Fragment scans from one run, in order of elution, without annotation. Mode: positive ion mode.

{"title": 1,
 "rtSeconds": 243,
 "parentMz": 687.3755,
 "mz_values": [687.3749],
 "intensity_values": [100]}

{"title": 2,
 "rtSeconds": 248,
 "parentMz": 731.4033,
 "mz_values": [731.4031],
 "intensity_values": [100]}

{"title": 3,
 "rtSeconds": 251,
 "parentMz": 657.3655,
 "mz_values": [657.3668],
 "intensity_values": [100]}

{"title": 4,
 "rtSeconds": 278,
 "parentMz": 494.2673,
 "mz_values": [494.2674, 491.7552, 491.2597, 144.0746, 133.0852],
 "intensity_values": [100, 6, 5, 7, 8]}

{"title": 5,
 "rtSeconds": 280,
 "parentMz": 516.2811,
 "mz_values": [516.2799, 514.7739, 514.2750, 513.7700, 513.2709, 144.0750],
 "intensity_values": [100, 4, 4, 4, 9, 7]}

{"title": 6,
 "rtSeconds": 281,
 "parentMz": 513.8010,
 "mz_values": [177.1091, 144.0749, 133.0898],
 "intensity_values": [100, 90, 80]}

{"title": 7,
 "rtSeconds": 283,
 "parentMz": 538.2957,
 "mz_values": [538.2938, 535.7885, 535.2798, 188.1053, 166.0864, 144.0766],
 "intensity_values": [100, 6, 4, 4, 3, 5]}

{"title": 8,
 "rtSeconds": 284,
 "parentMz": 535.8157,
 "mz_values": [177.1106, 166.0923, 144.0775, 133.0883],
 "intensity_values": [100, 83, 87, 55]}

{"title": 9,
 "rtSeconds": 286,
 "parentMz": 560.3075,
 "mz_values": [560.3082, 557.8093, 177.1132, 166.0890, 133.0855],
 "intensity_values": [100, 7, 9, 4, 6]}

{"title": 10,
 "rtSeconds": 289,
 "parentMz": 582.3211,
 "mz_values": [582.3220, 579.8060, 579.3132, 331.1671, 188.1039, 177.1100, 166.0902, 144.0710, 133.0857],
 "intensity_values": [100, 10, 7, 5, 7, 8, 6, 5, 12]}

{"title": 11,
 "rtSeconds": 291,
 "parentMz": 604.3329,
 "mz_values": [604.3348, 602.3193, 601.8287, 210.1183, 144.0768, 133.0869],
 "intensity_values": [100, 6, 6, 4, 7, 7]}

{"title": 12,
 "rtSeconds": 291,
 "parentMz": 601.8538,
 "mz_values": [177.1110, 144.0756, 133.0867],
 "intensity_values": [51, 100, 91]}

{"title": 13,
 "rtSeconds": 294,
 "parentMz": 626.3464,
 "mz_values": [626.3479, 623.3406, 177.1097, 144.0769, 133.0870],
 "intensity_values": [100, 4, 3, 4, 4]}

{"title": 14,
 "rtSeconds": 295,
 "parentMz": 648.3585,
 "mz_values": [648.3585, 645.3591, 188.1089, 144.0748, 133.0882],
 "intensity_values": [100, 5, 5, 9, 7]}

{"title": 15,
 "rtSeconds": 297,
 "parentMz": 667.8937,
 "mz_values": [221.1378, 210.1139, 177.1115, 166.0874, 144.0750, 133.0858],
 "intensity_values": [41, 32, 100, 31, 96, 69]}

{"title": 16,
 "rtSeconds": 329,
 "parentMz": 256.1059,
 "mz_values": [197.0387, 196.0449, 195.0428, 184.1546, 180.0128, 178.0151, 173.0470, 172.0445, 171.0481, 170.0470, 167.1296, 159.1583, 156.0185, 155.0182, 154.0240, 153.0212, 142.1333, 141.0033, 139.0111, 131.0239, 130.0237, 128.0259, 126.1093, 126.0119, 125.1077, 118.0528, 112.9979, 108.0822, 101.0965, 100.1134, 93.0578],
 "intensity_values": [10, 4, 6, 14, 10, 10, 6, 55, 9, 45, 10, 7, 10, 100, 11, 86, 18, 5, 3, 3, 22, 13, 4, 9, 24, 6, 5, 5, 7, 4, 6]}

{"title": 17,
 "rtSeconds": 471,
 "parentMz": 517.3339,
 "mz_values": [517.3333, 459.2457, 423.2682, 341.2597],
 "intensity_values": [100, 5, 12, 6]}

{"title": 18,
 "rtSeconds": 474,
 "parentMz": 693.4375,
 "mz_values": [693.4357, 691.4723, 690.4657, 309.2725],
 "intensity_values": [100, 6, 7, 5]}

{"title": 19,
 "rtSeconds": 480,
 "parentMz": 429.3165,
 "mz_values": [429.3153, 324.3161, 323.3100],
 "intensity_values": [100, 5, 12]}

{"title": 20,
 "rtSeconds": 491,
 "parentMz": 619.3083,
 "mz_values": [619.3087, 617.4219, 499.3520],
 "intensity_values": [100, 24, 9]}

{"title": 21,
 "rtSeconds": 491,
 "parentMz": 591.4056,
 "mz_values": [591.4059, 512.4076, 495.3863, 177.1120, 133.0849],
 "intensity_values": [100, 5, 19, 11, 16]}

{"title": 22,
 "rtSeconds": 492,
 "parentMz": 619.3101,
 "mz_values": [619.3103, 617.4222, 539.3492, 500.3613, 499.3588],
 "intensity_values": [100, 7, 2, 4, 8]}

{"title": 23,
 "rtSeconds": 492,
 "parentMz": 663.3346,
 "mz_values": [663.3353, 661.4515, 583.3748, 563.3969, 543.3810],
 "intensity_values": [100, 6, 2, 2, 5]}

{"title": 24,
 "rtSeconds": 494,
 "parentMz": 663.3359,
 "mz_values": [663.3349, 661.4480, 661.3864, 583.3858, 563.4030, 562.3950, 561.4023, 544.3935, 543.3840],
 "intensity_values": [100, 3, 1, 1, 2, 1, 1, 1, 7]}

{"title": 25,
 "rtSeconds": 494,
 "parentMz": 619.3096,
 "mz_values": [619.3096, 617.4208, 617.3698, 499.3586, 177.1085, 133.0885],
 "intensity_values": [100, 5, 2, 11, 2, 2]}

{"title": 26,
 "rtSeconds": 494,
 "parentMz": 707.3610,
 "mz_values": [707.3605, 705.4752, 607.4334, 606.4252, 587.4086],
 "intensity_values": [100, 3, 5, 4, 3]}

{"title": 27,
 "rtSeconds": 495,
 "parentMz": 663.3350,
 "mz_values": [663.3351, 661.4476, 563.4125, 544.3907, 543.3866, 177.1130, 133.0837],
 "intensity_values": [100, 3, 2, 2, 5, 1, 2]}

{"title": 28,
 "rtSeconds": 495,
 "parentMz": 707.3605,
 "mz_values": [707.3606, 608.4323, 607.4257, 606.4206, 605.4203, 587.4109],
 "intensity_values": [100, 2, 3, 3, 3, 2]}

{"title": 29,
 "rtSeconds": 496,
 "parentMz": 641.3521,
 "mz_values": [639.3974, 563.3953, 562.3997, 561.3939, 227.2037],
 "intensity_values": [3, 12, 26, 100, 4]}

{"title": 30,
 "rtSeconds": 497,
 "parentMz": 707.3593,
 "mz_values": [707.3605, 607.4280, 606.4280, 605.4197, 587.4076],
 "intensity_values": [100, 5, 6, 3, 3]}

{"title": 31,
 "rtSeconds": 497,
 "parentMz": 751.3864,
 "mz_values": [751.3868, 749.5115, 652.4545, 650.4567],
 "intensity_values": [100, 4, 4, 7]}

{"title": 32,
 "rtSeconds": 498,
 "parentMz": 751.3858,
 "mz_values": [751.3878, 650.4385, 133.0867],
 "intensity_values": [100, 9, 6]}

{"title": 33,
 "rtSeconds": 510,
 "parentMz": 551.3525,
 "mz_values": [551.3519, 465.2376],
 "intensity_values": [100, 5]}

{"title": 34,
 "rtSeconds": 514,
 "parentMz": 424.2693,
 "mz_values": [424.2718, 385.1762, 324.3243],
 "intensity_values": [15, 6, 100]}

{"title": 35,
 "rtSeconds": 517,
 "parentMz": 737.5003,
 "mz_values": [737.4995],
 "intensity_values": [100]}

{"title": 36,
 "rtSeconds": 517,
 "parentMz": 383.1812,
 "mz_values": [383.1844, 325.3263, 324.3237, 297.2759, 282.2784, 142.9380],
 "intensity_values": [17, 22, 100, 13, 7, 9]}

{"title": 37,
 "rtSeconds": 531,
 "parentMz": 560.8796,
 "mz_values": [333.1890, 289.1584, 221.1373, 177.1077, 144.0755, 133.0832],
 "intensity_values": [46, 46, 51, 74, 100, 81]}

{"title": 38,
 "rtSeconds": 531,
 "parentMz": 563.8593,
 "mz_values": [563.8577, 561.3970, 427.2109, 333.1765, 282.2794, 255.2215],
 "intensity_values": [100, 38, 8, 10, 10, 12]}

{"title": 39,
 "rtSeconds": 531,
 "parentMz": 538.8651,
 "mz_values": [525.2969, 377.2184, 341.3224, 340.3170, 333.1855, 289.1568, 283.2656, 255.2331, 188.1027, 177.1109, 134.0893, 133.0865, 123.1170],
 "intensity_values": [84, 63, 36, 100, 77, 36, 56, 45, 54, 82, 37, 99, 37]}

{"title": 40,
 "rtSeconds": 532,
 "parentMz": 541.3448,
 "mz_values": [541.3441, 538.8342, 378.2179, 377.2116, 340.3171, 333.1834, 289.1616, 283.2666, 199.0953, 188.1021, 177.1126, 166.0878, 144.0769, 143.0348, 133.0854],
 "intensity_values": [100, 3, 6, 3, 8, 8, 4, 4, 5, 4, 3, 6, 3, 4, 6]}

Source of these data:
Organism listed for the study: Homo sapiens
MS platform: maXis
Health: no asthma
Material: child mattress dust
Data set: Mattress Dust
MassIVE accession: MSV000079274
